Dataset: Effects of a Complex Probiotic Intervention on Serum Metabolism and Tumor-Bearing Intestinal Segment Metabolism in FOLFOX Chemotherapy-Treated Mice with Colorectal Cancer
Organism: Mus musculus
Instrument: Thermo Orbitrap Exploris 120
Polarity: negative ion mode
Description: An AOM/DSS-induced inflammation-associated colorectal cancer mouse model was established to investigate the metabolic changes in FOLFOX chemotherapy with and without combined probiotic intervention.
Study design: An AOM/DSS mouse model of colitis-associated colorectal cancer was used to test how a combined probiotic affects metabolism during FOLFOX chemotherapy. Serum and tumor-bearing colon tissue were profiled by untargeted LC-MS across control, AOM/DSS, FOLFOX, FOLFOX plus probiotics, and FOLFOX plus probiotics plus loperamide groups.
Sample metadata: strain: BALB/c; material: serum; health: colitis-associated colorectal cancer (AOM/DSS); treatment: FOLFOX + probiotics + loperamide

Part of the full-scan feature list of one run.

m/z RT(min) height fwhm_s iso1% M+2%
82.954 2.86 1.3e5 8 - -
305.248 2.86 1.3e5 67 - -
254.220 2.86 1.1e5 16 - -
395.098 2.86 1.0e5 9 - -
285.270 2.86 8.6e4 60 - -
126.905 2.86 4.6e4 8 - -
142.014 2.86 4.4e4 12 - -
415.144 2.87 4.8e5 3 - -
137.035 2.87 4.1e5 3 - -
278.980 2.87 4.1e5 5 - -
387.106 2.87 2.7e5 6 - -
423.130 2.87 2.1e5 3 - -
225.087 2.87 1.6e5 5 - -
947.590 2.87 1.5e5 3 62 -
1081.589 2.87 1.3e5 3 - -
137.024 2.87 5.7e4 8 - -
999.106 2.88 2.0e6 3 40 42
1124.120 2.88 1.3e6 3 67 47
125.006 2.88 1.2e6 5 - -
1062.612 2.88 7.0e5 3 - -
936.600 2.88 6.2e5 3 81 -
811.585 2.88 5.1e5 3 53 -
875.592 2.88 3.8e5 3 - -
327.232 2.88 3.4e5 70 29 -
374.035 2.88 3.1e5 3 - -
938.099 2.88 2.5e5 3 - -
253.107 2.88 2.4e5 3 - -
1072.603 2.88 1.9e5 3 89 -
1198.617 2.88 1.6e5 3 - -
1037.057 2.88 1.6e5 3 - -
753.072 2.88 1.6e5 3 - -
266.018 2.88 1.4e5 5 - -
474.108 2.88 1.3e5 4 - -
1135.614 2.88 1.3e5 3 - -
379.067 2.88 1.3e5 7 - -
886.082 2.88 1.0e5 3 - -
381.083 2.88 1.0e5 7 - -
1010.599 2.88 8.8e4 3 192 -
617.133 2.88 7.7e4 3 - -
80.965 2.88 7.2e4 3 - -
282.999 2.88 6.5e4 5 - -
199.072 2.89 2.9e5 9 - -
1021.086 2.89 2.7e5 3 - -
912.044 2.89 2.4e5 3 - -
1146.100 2.89 2.1e5 3 55 -
1010.096 2.89 1.6e5 3 - -
1023.083 2.89 1.2e5 3 - -
338.011 2.89 1.2e5 6 - -
81.953 2.89 1.1e5 5 - -
1074.604 2.89 9.7e4 3 - -
1039.056 2.89 7.9e4 3 - -
284.043 2.89 5.7e4 9 - -
311.295 2.89 4.6e4 14 - -
1163.073 2.89 4.5e4 3 - -
332.078 2.90 8.9e5 5 8 -
492.118 2.90 7.9e5 5 14 -
303.232 2.90 7.5e5 87 - -
125.004 2.90 5.8e5 5 - -
286.059 2.90 5.0e5 4 - -
521.032 2.90 4.9e5 5 - -
555.153 2.90 4.1e5 7 23 -
411.982 2.90 3.9e5 5 - -
537.004 2.90 3.3e5 5 - -
787.030 2.90 3.0e5 3 - -
211.039 2.90 2.9e5 3 - -
491.122 2.90 2.7e5 5 - -
166.028 2.90 2.4e5 3 - -
242.076 2.90 8.1e4 10 - -
435.295 2.90 6.5e4 10 - -
276.090 2.90 6.0e4 4 - -
180.054 2.90 5.1e4 10 - -
165.040 2.90 3.9e4 5 - -
149.045 2.91 1.8e6 10 - -
85.029 2.91 1.2e6 4 - -
181.028 2.91 1.2e6 3 - -
87.008 2.91 1.1e6 5 - -
286.977 2.91 9.6e5 3 - -
324.093 2.91 7.4e5 11 8 -
403.101 2.91 7.2e5 7 12 -
125.024 2.91 6.0e5 4 - -
281.995 2.91 5.8e5 7 - -
82.029 2.91 4.3e5 11 - -
346.989 2.91 3.3e5 5 - -
191.019 2.91 3.3e5 12 - -
417.999 2.91 3.2e5 3 - -
433.973 2.91 2.8e5 3 - -
484.133 2.91 2.6e5 3 - -
558.984 2.91 2.3e5 5 - -
364.091 2.91 2.3e5 4 - -
396.004 2.91 2.2e5 5 - -
554.156 2.91 2.0e5 7 - -
543.014 2.91 1.9e5 3 - -
97.029 2.91 1.8e5 11 - -
169.061 2.91 1.8e5 4 - -
493.984 2.91 1.7e5 4 - -
283.067 2.91 1.6e5 12 - -
683.999 2.91 1.5e5 5 - -
309.063 2.91 1.5e5 4 - -
88.004 2.91 1.3e5 4 - -
793.041 2.91 1.3e5 4 - -
